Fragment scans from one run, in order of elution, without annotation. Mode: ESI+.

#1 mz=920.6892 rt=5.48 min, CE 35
* 133.930 -> 544,
* 177.113 -> 664,
* 229.210 -> 642,
* 238.744 -> 659,
* 324.194 -> 999,
* 496.778 -> 714,
* 521.088 -> 815,
* 522.867 -> 734,
* 648.468 -> 826,
* 686.392 -> 691,
* 743.358 -> 734,
* 807.500 -> 743,
* 812.019 -> 726,
* 910.380 -> 767

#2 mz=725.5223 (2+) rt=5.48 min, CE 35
* 133.086 -> 659,
* 134.090 -> 98,
* 173.461 -> 999,
* 177.112 -> 211,
* 184.074 -> 135,
* 221.139 -> 107,
* 265.438 -> 94,
* 271.437 -> 94,
* 335.497 -> 91,
* 341.770 -> 97,
* 428.949 -> 115,
* 718.014 -> 135,
* 727.026 -> 135,
* 855.740 -> 122

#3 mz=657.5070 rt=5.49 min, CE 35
* 89.060 -> 88,
* 104.032 -> 33,
* 133.086 -> 78,
* 218.857 -> 44,
* 239.260 -> 42,
* 243.837 -> 37,
* 268.712 -> 42,
* 470.411 -> 39,
* 521.943 -> 39,
* 530.542 -> 39,
* 534.051 -> 41,
* 654.147 -> 37,
* 657.508 -> 999

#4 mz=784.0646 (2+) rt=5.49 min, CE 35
* 131.070 -> 67,
* 135.668 -> 77,
* 136.379 -> 60,
* 165.894 -> 65,
* 170.663 -> 82,
* 170.988 -> 70,
* 173.462 -> 999,
* 199.877 -> 74,
* 204.085 -> 70,
* 467.078 -> 90,
* 477.731 -> 79,
* 534.300 -> 72,
* 609.416 -> 79,
* 1347.302 -> 83

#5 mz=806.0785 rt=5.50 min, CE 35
* 87.044 -> 367,
* 89.060 -> 824,
* 97.982 -> 252,
* 103.991 -> 260,
* 111.041 -> 254,
* 133.086 -> 999,
* 140.994 -> 367,
* 158.955 -> 363,
* 186.060 -> 390,
* 313.775 -> 386,
* 396.900 -> 459,
* 636.822 -> 418,
* 739.663 -> 511

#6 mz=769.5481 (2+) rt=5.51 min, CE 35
* 133.086 -> 999,
* 173.458 -> 360,
* 175.097 -> 93,
* 177.112 -> 438,
* 221.139 -> 370,
* 283.176 -> 94,
* 341.343 -> 140,
* 385.370 -> 108,
* 397.245 -> 90,
* 761.536 -> 109,
* 769.545 -> 219,
* 1004.626 -> 85,
* 1080.797 -> 92,
* 1212.878 -> 103

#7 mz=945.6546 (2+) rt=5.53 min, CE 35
* 170.464 -> 208,
* 173.455 -> 402,
* 173.464 -> 999,
* 263.368 -> 178,
* 292.083 -> 179,
* 388.958 -> 191,
* 422.543 -> 180,
* 727.301 -> 180,
* 822.086 -> 205,
* 917.859 -> 216,
* 1004.456 -> 202,
* 1008.875 -> 196,
* 1121.836 -> 208,
* 1643.745 -> 197

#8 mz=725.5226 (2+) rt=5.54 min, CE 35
* 133.086 -> 999,
* 134.089 -> 130,
* 173.462 -> 802,
* 177.112 -> 478,
* 221.139 -> 309,
* 265.165 -> 98,
* 309.191 -> 102,
* 341.343 -> 119,
* 385.369 -> 90,
* 591.357 -> 132,
* 1037.778 -> 107,
* 1081.806 -> 107,
* 1125.828 -> 103,
* 1213.865 -> 96

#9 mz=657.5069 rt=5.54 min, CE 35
* 89.060 -> 68,
* 115.996 -> 18,
* 118.038 -> 21,
* 133.086 -> 38,
* 134.089 -> 26,
* 177.983 -> 20,
* 233.822 -> 20,
* 278.949 -> 19,
* 375.252 -> 34,
* 384.266 -> 25,
* 657.507 -> 999

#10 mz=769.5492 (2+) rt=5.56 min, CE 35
* 133.086 -> 999,
* 173.462 -> 615,
* 177.112 -> 456,
* 199.126 -> 103,
* 221.139 -> 270,
* 265.165 -> 95,
* 309.191 -> 103,
* 341.341 -> 117,
* 353.218 -> 112,
* 761.535 -> 158,
* 769.547 -> 161,
* 1213.878 -> 109,
* 1301.928 -> 89,
* 1345.969 -> 87

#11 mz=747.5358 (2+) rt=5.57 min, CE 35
* 133.086 -> 699,
* 134.089 -> 94,
* 173.460 -> 999,
* 177.112 -> 336,
* 221.139 -> 89,
* 253.116 -> 99,
* 374.017 -> 89,
* 571.569 -> 103,
* 682.060 -> 89,
* 731.539 -> 227,
* 740.026 -> 101,
* 749.528 -> 125,
* 967.981 -> 104,
* 1428.266 -> 121

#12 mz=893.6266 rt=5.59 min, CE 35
* 116.027 -> 599,
* 120.054 -> 532,
* 130.043 -> 643,
* 131.001 -> 655,
* 169.043 -> 753,
* 179.798 -> 823,
* 180.857 -> 828,
* 241.082 -> 787,
* 437.890 -> 896,
* 454.898 -> 931,
* 636.179 -> 927,
* 638.448 -> 999,
* 740.629 -> 983,
* 804.007 -> 848

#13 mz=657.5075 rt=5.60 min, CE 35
* 89.060 -> 23,
* 93.878 -> 9,
* 132.885 -> 10,
* 133.086 -> 17,
* 169.946 -> 12,
* 319.226 -> 16,
* 375.253 -> 18,
* 520.178 -> 10,
* 657.508 -> 999

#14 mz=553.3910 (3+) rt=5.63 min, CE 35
* 173.456 -> 26,
* 173.465 -> 26,
* 263.198 -> 19,
* 313.181 -> 451,
* 553.391 -> 999

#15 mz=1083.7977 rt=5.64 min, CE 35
* 133.866 -> 122,
* 221.272 -> 158,
* 226.133 -> 185,
* 288.131 -> 185,
* 313.181 -> 493,
* 314.184 -> 273,
* 487.790 -> 186,
* 553.391 -> 812,
* 554.392 -> 999,
* 560.159 -> 191,
* 588.397 -> 190

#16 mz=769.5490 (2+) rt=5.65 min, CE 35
* 133.086 -> 999,
* 173.462 -> 671,
* 177.112 -> 464,
* 199.126 -> 133,
* 221.139 -> 328,
* 309.191 -> 105,
* 341.343 -> 190,
* 353.218 -> 121,
* 761.036 -> 140,
* 761.534 -> 119,
* 769.547 -> 318,
* 1168.857 -> 106,
* 1256.896 -> 107,
* 1301.935 -> 109

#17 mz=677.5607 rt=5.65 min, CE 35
* 86.096 -> 93,
* 125.000 -> 66,
* 184.074 -> 999

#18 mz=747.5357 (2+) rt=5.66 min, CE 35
* 133.086 -> 761,
* 134.090 -> 190,
* 173.458 -> 999,
* 173.467 -> 213,
* 177.113 -> 377,
* 221.139 -> 211,
* 229.771 -> 93,
* 384.106 -> 100,
* 570.130 -> 111,
* 588.890 -> 113,
* 731.542 -> 195,
* 749.036 -> 103,
* 965.107 -> 101,
* 1403.982 -> 103

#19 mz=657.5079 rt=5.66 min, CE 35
* 87.044 -> 26,
* 89.060 -> 58,
* 102.888 -> 22,
* 105.125 -> 21,
* 112.982 -> 21,
* 125.838 -> 20,
* 133.086 -> 56,
* 151.075 -> 20,
* 388.082 -> 24,
* 513.275 -> 21,
* 657.507 -> 999

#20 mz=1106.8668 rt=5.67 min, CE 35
* 105.000 -> 317,
* 273.189 -> 91,
* 291.199 -> 67,
* 345.210 -> 141,
* 531.409 -> 999

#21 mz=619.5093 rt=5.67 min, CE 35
* 89.107 -> 999,
* 105.001 -> 69,
* 531.409 -> 44

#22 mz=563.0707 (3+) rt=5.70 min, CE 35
* 173.454 -> 199,
* 173.463 -> 999,
* 193.017 -> 172,
* 247.245 -> 102,
* 289.184 -> 125,
* 305.476 -> 114,
* 359.030 -> 196,
* 379.216 -> 408,
* 496.387 -> 104,
* 547.334 -> 174,
* 547.402 -> 147,
* 801.131 -> 121,
* 824.771 -> 109,
* 840.863 -> 129

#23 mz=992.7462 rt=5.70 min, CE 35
* 98.998 -> 404,
* 113.979 -> 547,
* 141.171 -> 533,
* 161.132 -> 578,
* 173.046 -> 666,
* 197.928 -> 719,
* 224.915 -> 741,
* 244.920 -> 824,
* 394.786 -> 705,
* 439.728 -> 760,
* 762.294 -> 845,
* 784.636 -> 871,
* 960.763 -> 999

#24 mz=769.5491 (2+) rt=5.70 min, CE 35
* 133.086 -> 999,
* 173.453 -> 106,
* 173.463 -> 683,
* 177.112 -> 526,
* 221.139 -> 239,
* 265.165 -> 122,
* 341.342 -> 139,
* 353.219 -> 83,
* 385.369 -> 117,
* 761.534 -> 166,
* 769.548 -> 290,
* 960.595 -> 105,
* 1256.901 -> 89,
* 1300.934 -> 113

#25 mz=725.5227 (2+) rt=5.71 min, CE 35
* 133.086 -> 999,
* 173.456 -> 320,
* 173.466 -> 221,
* 177.112 -> 525,
* 199.125 -> 130,
* 221.138 -> 192,
* 309.191 -> 102,
* 341.342 -> 183,
* 385.369 -> 117,
* 725.521 -> 188,
* 872.541 -> 106,
* 960.596 -> 117,
* 1004.617 -> 95,
* 1169.852 -> 105

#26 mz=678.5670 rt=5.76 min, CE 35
* 86.096 -> 72,
* 93.070 -> 45,
* 121.101 -> 45,
* 125.000 -> 78,
* 179.143 -> 180,
* 184.074 -> 900,
* 185.077 -> 101,
* 277.217 -> 202,
* 339.290 -> 230,
* 351.254 -> 114,
* 615.499 -> 999,
* 678.563 -> 43

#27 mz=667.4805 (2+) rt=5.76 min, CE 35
* 133.086 -> 999,
* 173.456 -> 732,
* 173.465 -> 609,
* 177.112 -> 485,
* 221.139 -> 284,
* 240.171 -> 308,
* 360.436 -> 226,
* 492.565 -> 237,
* 493.386 -> 367,
* 669.416 -> 321,
* 669.472 -> 588,
* 701.331 -> 243,
* 1223.839 -> 221,
* 1270.422 -> 227

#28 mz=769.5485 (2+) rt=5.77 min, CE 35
* 133.086 -> 862,
* 173.461 -> 999,
* 177.112 -> 518,
* 221.139 -> 193,
* 309.190 -> 124,
* 385.368 -> 112,
* 391.836 -> 74,
* 447.928 -> 76,
* 485.156 -> 92,
* 503.514 -> 85,
* 696.309 -> 73,
* 769.544 -> 201,
* 1124.817 -> 101,
* 1214.030 -> 96

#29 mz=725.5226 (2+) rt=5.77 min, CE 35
* 133.086 -> 638,
* 173.459 -> 999,
* 177.112 -> 384,
* 199.126 -> 146,
* 221.139 -> 180,
* 341.343 -> 95,
* 353.219 -> 95,
* 386.372 -> 82,
* 404.969 -> 81,
* 626.104 -> 78,
* 695.491 -> 78,
* 771.433 -> 80,
* 802.461 -> 81,
* 1125.830 -> 124

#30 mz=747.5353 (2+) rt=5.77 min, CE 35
* 133.086 -> 999,
* 134.089 -> 208,
* 173.456 -> 730,
* 173.465 -> 728,
* 177.112 -> 430,
* 221.139 -> 204,
* 398.252 -> 157,
* 740.525 -> 206,
* 749.538 -> 214,
* 1126.829 -> 174,
* 1170.847 -> 150,
* 1258.915 -> 167,
* 1302.930 -> 162,
* 1408.942 -> 145

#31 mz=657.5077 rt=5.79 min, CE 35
* 79.990 -> 12,
* 85.016 -> 12,
* 89.060 -> 37,
* 96.943 -> 11,
* 99.867 -> 12,
* 133.086 -> 27,
* 206.994 -> 13,
* 339.291 -> 17,
* 483.054 -> 12,
* 657.507 -> 999

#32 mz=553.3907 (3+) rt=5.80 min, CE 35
* 173.459 -> 275,
* 177.112 -> 50,
* 212.193 -> 29,
* 262.253 -> 153,
* 265.166 -> 26,
* 313.181 -> 441,
* 420.746 -> 33,
* 467.381 -> 28,
* 471.574 -> 30,
* 490.463 -> 109,
* 536.460 -> 43,
* 553.390 -> 999,
* 635.145 -> 28,
* 867.584 -> 30

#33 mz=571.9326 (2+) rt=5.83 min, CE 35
* 133.086 -> 999,
* 134.089 -> 130,
* 173.455 -> 438,
* 173.464 -> 732,
* 177.113 -> 297,
* 199.627 -> 168,
* 371.229 -> 253,
* 373.235 -> 211,
* 446.875 -> 146,
* 555.438 -> 500,
* 648.308 -> 152,
* 694.409 -> 134,
* 709.018 -> 145,
* 1139.989 -> 141

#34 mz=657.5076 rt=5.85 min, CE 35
* 89.060 -> 48,
* 133.086 -> 44,
* 394.985 -> 31,
* 458.938 -> 30,
* 461.465 -> 23,
* 475.213 -> 26,
* 641.400 -> 28,
* 657.507 -> 999

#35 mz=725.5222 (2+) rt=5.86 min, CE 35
* 133.086 -> 999,
* 173.463 -> 433,
* 177.112 -> 417,
* 199.126 -> 106,
* 221.139 -> 300,
* 283.175 -> 100,
* 341.342 -> 145,
* 717.008 -> 104,
* 717.507 -> 91,
* 725.523 -> 216,
* 872.543 -> 94,
* 1168.853 -> 92,
* 1169.855 -> 90,
* 1257.898 -> 86

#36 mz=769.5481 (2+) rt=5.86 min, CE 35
* 133.086 -> 999,
* 173.457 -> 394,
* 173.467 -> 168,
* 177.112 -> 614,
* 199.125 -> 107,
* 221.139 -> 376,
* 243.152 -> 115,
* 341.342 -> 140,
* 353.218 -> 101,
* 385.369 -> 147,
* 761.034 -> 137,
* 761.536 -> 164,
* 769.549 -> 213,
* 1124.823 -> 95

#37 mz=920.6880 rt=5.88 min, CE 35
* 115.151 -> 373,
* 133.086 -> 999,
* 157.173 -> 465,
* 180.022 -> 573,
* 185.097 -> 508,
* 274.977 -> 626,
* 526.705 -> 608,
* 593.766 -> 563,
* 828.183 -> 571

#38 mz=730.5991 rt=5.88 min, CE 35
* 89.060 -> 867,
* 103.040 -> 348,
* 109.102 -> 286,
* 133.082 -> 241,
* 133.087 -> 999,
* 177.113 -> 319,
* 229.284 -> 238,
* 241.218 -> 397,
* 296.742 -> 269,
* 312.123 -> 265,
* 393.172 -> 236,
* 397.870 -> 244,
* 558.850 -> 260,
* 685.517 -> 308

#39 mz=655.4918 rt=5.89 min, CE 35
* 89.060 -> 49,
* 133.085 -> 42,
* 181.995 -> 41,
* 184.073 -> 52,
* 262.188 -> 40,
* 315.922 -> 39,
* 317.210 -> 113,
* 360.054 -> 45,
* 560.018 -> 50,
* 655.491 -> 999

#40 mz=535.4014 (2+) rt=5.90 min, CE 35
* 133.086 -> 638,
* 147.345 -> 324,
* 147.354 -> 592,
* 147.364 -> 395,
* 147.375 -> 251,
* 147.384 -> 229,
* 173.457 -> 999,
* 173.466 -> 484,
* 177.112 -> 231,
* 218.182 -> 193,
* 236.152 -> 206,
* 281.740 -> 231,
* 696.454 -> 241,
* 1024.565 -> 292

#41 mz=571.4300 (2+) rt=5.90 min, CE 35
* 133.086 -> 886,
* 134.089 -> 177,
* 173.460 -> 999,
* 177.112 -> 462,
* 199.125 -> 134,
* 221.139 -> 223,
* 314.959 -> 122,
* 345.977 -> 109,
* 396.665 -> 128,
* 555.438 -> 374,
* 609.060 -> 122,
* 654.727 -> 153,
* 680.417 -> 137,
* 1058.901 -> 130

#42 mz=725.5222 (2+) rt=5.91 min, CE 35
* 133.086 -> 970,
* 173.459 -> 999,
* 175.097 -> 102,
* 177.112 -> 475,
* 199.126 -> 129,
* 221.139 -> 349,
* 283.175 -> 99,
* 341.342 -> 104,
* 379.223 -> 91,
* 385.369 -> 148,
* 397.244 -> 100,
* 725.524 -> 122,
* 1004.615 -> 97,
* 1212.879 -> 103

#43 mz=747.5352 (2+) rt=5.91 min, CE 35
* 133.086 -> 799,
* 134.089 -> 179,
* 173.455 -> 696,
* 173.465 -> 999,
* 177.112 -> 490,
* 184.073 -> 730,
* 221.138 -> 121,
* 248.911 -> 122,
* 647.653 -> 120,
* 731.541 -> 271,
* 740.023 -> 172,
* 749.035 -> 274,
* 1215.886 -> 126,
* 1318.850 -> 124

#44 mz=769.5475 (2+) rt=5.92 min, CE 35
* 133.086 -> 999,
* 173.458 -> 632,
* 173.468 -> 120,
* 177.112 -> 420,
* 199.125 -> 110,
* 221.138 -> 302,
* 243.152 -> 118,
* 251.666 -> 87,
* 309.191 -> 114,
* 341.343 -> 178,
* 385.369 -> 109,
* 769.547 -> 119,
* 960.596 -> 88,
* 1124.827 -> 110

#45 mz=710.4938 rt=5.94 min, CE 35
* 87.044 -> 524,
* 89.058 -> 270,
* 89.060 -> 999,
* 133.087 -> 812,
* 177.113 -> 324,
* 182.081 -> 254,
* 195.852 -> 292,
* 294.209 -> 267,
* 355.428 -> 310,
* 520.665 -> 293,
* 581.074 -> 353,
* 619.203 -> 333,
* 620.620 -> 285,
* 665.468 -> 670

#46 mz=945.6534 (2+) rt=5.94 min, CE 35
* 163.401 -> 165,
* 173.458 -> 999,
* 173.467 -> 367,
* 195.359 -> 188,
* 231.256 -> 180,
* 279.376 -> 178,
* 302.536 -> 200,
* 319.795 -> 165,
* 750.831 -> 192,
* 779.329 -> 185,
* 822.571 -> 200,
* 1159.069 -> 183,
* 1639.559 -> 200,
* 1793.918 -> 238

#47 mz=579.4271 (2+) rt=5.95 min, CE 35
* 133.086 -> 300,
* 156.631 -> 105,
* 173.463 -> 999,
* 177.113 -> 152,
* 201.700 -> 92,
* 239.024 -> 96,
* 274.676 -> 98,
* 335.951 -> 114,
* 349.248 -> 105,
* 352.117 -> 93,
* 547.823 -> 122,
* 581.366 -> 177,
* 699.284 -> 120,
* 860.252 -> 101

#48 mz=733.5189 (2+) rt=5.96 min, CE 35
* 133.086 -> 152,
* 173.461 -> 999,
* 194.079 -> 83,
* 202.672 -> 87,
* 302.435 -> 86,
* 306.216 -> 84,
* 326.317 -> 100,
* 399.576 -> 97,
* 552.806 -> 94,
* 578.810 -> 100,
* 688.948 -> 88,
* 735.489 -> 211,
* 735.556 -> 130,
* 1302.759 -> 100

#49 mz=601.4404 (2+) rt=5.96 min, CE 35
* 133.086 -> 739,
* 134.089 -> 212,
* 147.350 -> 228,
* 147.359 -> 494,
* 147.388 -> 177,
* 173.453 -> 297,
* 173.463 -> 999,
* 177.112 -> 511,
* 341.241 -> 190,
* 417.260 -> 207,
* 585.448 -> 266,
* 589.779 -> 184,
* 897.110 -> 177,
* 1132.394 -> 175

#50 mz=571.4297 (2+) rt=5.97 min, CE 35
* 133.086 -> 999,
* 134.089 -> 116,
* 173.460 -> 859,
* 177.112 -> 350,
* 199.627 -> 157,
* 221.139 -> 163,
* 222.117 -> 119,
* 323.295 -> 171,
* 371.229 -> 190,
* 373.235 -> 136,
* 397.246 -> 132,
* 555.436 -> 354,
* 573.361 -> 234,
* 621.931 -> 110

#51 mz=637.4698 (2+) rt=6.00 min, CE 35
* 133.086 -> 261,
* 166.014 -> 246,
* 173.455 -> 799,
* 173.465 -> 999,
* 177.112 -> 355,
* 210.124 -> 302,
* 292.128 -> 266,
* 346.966 -> 274,
* 367.067 -> 229,
* 560.720 -> 246,
* 638.979 -> 281,
* 674.362 -> 281,
* 784.942 -> 233,
* 807.212 -> 274

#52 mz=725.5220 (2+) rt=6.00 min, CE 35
* 131.070 -> 81,
* 133.086 -> 631,
* 173.461 -> 999,
* 177.112 -> 402,
* 199.126 -> 135,
* 221.138 -> 155,
* 285.694 -> 85,
* 341.342 -> 88,
* 376.522 -> 81,
* 415.047 -> 87,
* 531.534 -> 80,
* 650.732 -> 90,
* 811.498 -> 97,
* 1213.881 -> 116

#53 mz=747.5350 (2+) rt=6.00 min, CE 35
* 133.086 -> 999,
* 173.455 -> 309,
* 173.464 -> 606,
* 177.112 -> 412,
* 221.138 -> 177,
* 341.343 -> 124,
* 385.369 -> 138,
* 403.754 -> 81,
* 730.538 -> 141,
* 916.572 -> 99,
* 1169.865 -> 116,
* 1212.876 -> 82,
* 1213.887 -> 95,
* 1402.648 -> 90

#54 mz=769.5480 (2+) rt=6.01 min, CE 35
* 131.071 -> 100,
* 133.086 -> 881,
* 173.461 -> 999,
* 177.112 -> 361,
* 221.138 -> 103,
* 231.069 -> 89,
* 297.313 -> 89,
* 309.189 -> 100,
* 341.343 -> 186,
* 342.347 -> 95,
* 353.218 -> 127,
* 769.549 -> 308,
* 1033.858 -> 108,
* 1137.294 -> 96

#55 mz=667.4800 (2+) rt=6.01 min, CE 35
* 133.086 -> 916,
* 173.459 -> 999,
* 177.112 -> 453,
* 199.126 -> 142,
* 221.138 -> 264,
* 243.151 -> 92,
* 309.190 -> 109,
* 313.311 -> 160,
* 357.339 -> 147,
* 667.480 -> 99,
* 828.517 -> 91,
* 1096.784 -> 122,
* 1174.757 -> 83,
* 1185.840 -> 96

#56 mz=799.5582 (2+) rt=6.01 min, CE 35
* 133.086 -> 999,
* 147.342 -> 144,
* 147.352 -> 166,
* 147.361 -> 268,
* 147.372 -> 175,
* 173.459 -> 737,
* 177.112 -> 458,
* 221.139 -> 242,
* 265.165 -> 140,
* 283.175 -> 139,
* 791.546 -> 206,
* 799.561 -> 462,
* 1184.853 -> 136,
* 1228.866 -> 160

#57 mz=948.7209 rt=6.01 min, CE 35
* 118.894 -> 250,
* 124.902 -> 243,
* 133.086 -> 801,
* 153.170 -> 282,
* 177.112 -> 299,
* 366.728 -> 343,
* 418.339 -> 416,
* 484.414 -> 350,
* 550.387 -> 375,
* 932.693 -> 999

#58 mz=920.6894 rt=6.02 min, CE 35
* 127.869 -> 490,
* 133.086 -> 930,
* 164.916 -> 553,
* 424.359 -> 681,
* 437.754 -> 679,
* 439.125 -> 603,
* 603.637 -> 657,
* 904.664 -> 999

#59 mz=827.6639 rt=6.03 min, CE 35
* 89.060 -> 61,
* 102.946 -> 62,
* 122.044 -> 80,
* 129.171 -> 93,
* 174.182 -> 103,
* 177.161 -> 106,
* 184.074 -> 999,
* 188.953 -> 103,
* 476.125 -> 122,
* 482.736 -> 128,
* 522.645 -> 125,
* 618.638 -> 193,
* 685.881 -> 142

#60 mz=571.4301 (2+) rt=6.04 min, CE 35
* 133.086 -> 725,
* 134.089 -> 170,
* 165.091 -> 114,
* 173.459 -> 999,
* 177.112 -> 326,
* 221.138 -> 138,
* 309.191 -> 113,
* 371.228 -> 137,
* 372.235 -> 166,
* 373.234 -> 141,
* 555.437 -> 353,
* 573.364 -> 250,
* 665.235 -> 118,
* 743.464 -> 110

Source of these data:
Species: Homo sapiens
Instrument: Obitrap ID-X Tribrid
Clinical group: deceased body donor
Method: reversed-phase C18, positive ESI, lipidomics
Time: 2-10 days (fresh, pre-placement)
Decomposition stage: Fresh
Material: tibial bone
Dataset: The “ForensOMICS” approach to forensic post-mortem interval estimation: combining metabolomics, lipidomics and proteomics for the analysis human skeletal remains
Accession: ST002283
